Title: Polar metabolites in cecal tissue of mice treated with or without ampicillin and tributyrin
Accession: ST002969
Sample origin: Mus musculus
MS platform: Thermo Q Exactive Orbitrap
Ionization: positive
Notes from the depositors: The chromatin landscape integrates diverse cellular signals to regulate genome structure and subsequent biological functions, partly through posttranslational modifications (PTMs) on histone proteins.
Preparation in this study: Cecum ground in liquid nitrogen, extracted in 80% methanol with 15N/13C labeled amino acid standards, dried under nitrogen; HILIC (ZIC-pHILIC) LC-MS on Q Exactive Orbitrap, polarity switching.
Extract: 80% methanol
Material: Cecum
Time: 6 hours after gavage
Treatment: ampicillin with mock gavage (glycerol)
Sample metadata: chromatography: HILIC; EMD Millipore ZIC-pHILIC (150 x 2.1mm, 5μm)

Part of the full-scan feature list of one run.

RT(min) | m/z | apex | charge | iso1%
2.37 | 224.186 | 6.6e4 | - | -
2.37 | 288.253 | 6.5e4 | - | -
2.37 | 240.196 | 4.9e4 | - | -
2.37 | 703.546 | 6.1e5 | - | -
2.37 | 755.576 | 5.5e5 | - | -
2.37 | 728.522 | 4.5e5 | 1 | 59
2.40 | 251.185 | 5.8e5 | 1 | 11
2.40 | 107.070 | 3.1e5 | - | -
2.40 | 284.207 | 3.0e5 | - | -
2.40 | 215.175 | 2.9e5 | - | -
2.40 | 144.102 | 2.3e5 | - | -
2.40 | 242.211 | 2.2e5 | - | -
2.40 | 279.232 | 2.0e5 | - | -
2.40 | 274.084 | 1.7e5 | - | -
2.40 | 198.160 | 1.6e5 | - | -
2.40 | 214.155 | 1.5e5 | - | -
2.40 | 251.164 | 1.0e5 | - | -
2.40 | 175.148 | 9.5e4 | - | -
2.40 | 246.170 | 8.6e4 | - | -
2.40 | 271.154 | 8.0e4 | - | -
2.40 | 257.057 | 7.9e4 | - | -
2.40 | 274.165 | 7.7e4 | - | -
2.40 | 320.207 | 7.6e4 | - | -
2.40 | 223.133 | 7.0e4 | - | -
2.40 | 213.112 | 7.0e4 | - | -
2.40 | 293.211 | 6.3e4 | - | -
2.40 | 99.092 | 6.1e4 | - | -
2.40 | 324.165 | 5.8e4 | - | -
2.40 | 297.206 | 5.7e4 | - | -
2.40 | 234.134 | 5.7e4 | - | -
2.40 | 223.169 | 5.6e4 | - | -
2.40 | 259.191 | 5.4e4 | - | -
2.40 | 279.195 | 5.2e4 | - | -
2.40 | 207.138 | 4.8e4 | - | -
2.40 | 736.574 | 5.1e5 | - | -
2.40 | 714.506 | 4.3e5 | - | -
2.40 | 460.269 | 2.1e5 | - | -
2.43 | 211.096 | 5.8e5 | 1 | 12
2.43 | 201.160 | 4.9e5 | 1 | 11
2.43 | 295.227 | 4.9e5 | 1 | 19
2.43 | 149.060 | 4.4e5 | - | -
2.43 | 181.122 | 4.0e5 | 1 | 13
2.43 | 101.060 | 3.9e5 | - | -
2.43 | 184.144 | 2.8e5 | - | -
2.43 | 137.096 | 2.7e5 | - | -
2.43 | 211.169 | 2.7e5 | - | -
2.43 | 223.154 | 2.6e5 | - | -
2.43 | 180.159 | 2.4e5 | - | -
2.43 | 199.133 | 2.1e5 | - | -
2.43 | 191.128 | 2.0e5 | - | -
2.43 | 229.143 | 2.0e5 | - | -
2.43 | 193.159 | 2.0e5 | - | -
2.43 | 195.138 | 2.0e5 | - | -
2.43 | 197.117 | 1.9e5 | - | -
2.43 | 240.180 | 1.9e5 | - | -
2.43 | 232.191 | 1.8e5 | - | -
2.43 | 211.133 | 1.7e5 | - | -
2.43 | 89.059 | 1.7e5 | - | -
2.43 | 267.159 | 1.6e5 | - | -
2.43 | 277.216 | 1.3e5 | - | -
2.43 | 105.033 | 1.3e5 | - | -
2.43 | 169.122 | 1.2e5 | - | -
2.43 | 72.970 | 1.2e5 | - | -
2.43 | 227.164 | 1.2e5 | - | -
2.43 | 125.096 | 1.1e5 | - | -
2.43 | 217.107 | 1.1e5 | - | -
2.43 | 149.117 | 1.1e5 | - | -
2.43 | 267.180 | 1.1e5 | - | -
2.43 | 245.138 | 1.0e5 | - | -
2.43 | 183.138 | 1.0e5 | - | -
2.43 | 81.070 | 8.8e4 | - | -
2.43 | 242.175 | 8.6e4 | - | -
2.43 | 229.180 | 8.3e4 | - | -
2.43 | 328.233 | 8.3e4 | - | -
2.43 | 237.148 | 8.2e4 | - | -
2.43 | 208.154 | 8.1e4 | - | -
2.43 | 379.249 | 7.6e4 | - | -
2.43 | 299.233 | 7.1e4 | - | -
2.43 | 313.201 | 7.0e4 | - | -
2.43 | 231.123 | 7.0e4 | - | -
2.43 | 221.153 | 6.9e4 | - | -
2.43 | 325.201 | 6.7e4 | - | -
2.43 | 168.149 | 6.6e4 | - | -
2.43 | 401.262 | 6.5e4 | - | -
2.43 | 346.222 | 6.5e4 | - | -
2.43 | 318.191 | 6.2e4 | - | -
2.43 | 267.195 | 5.9e4 | - | -
2.43 | 193.122 | 5.6e4 | - | -
2.43 | 285.206 | 5.4e4 | - | -
2.43 | 423.274 | 5.4e4 | - | -
2.43 | 244.227 | 5.1e4 | - | -
2.43 | 260.149 | 5.0e4 | - | -
2.43 | 247.154 | 4.9e4 | - | -
2.43 | 202.107 | 4.9e4 | - | -
2.43 | 332.207 | 4.7e4 | - | -
2.43 | 232.154 | 4.5e4 | - | -
2.43 | 748.577 | 6.1e5 | - | -
2.43 | 696.436 | 4.3e5 | - | -
2.43 | 801.618 | 2.8e5 | - | -
2.43 | 534.347 | 2.2e5 | - | -
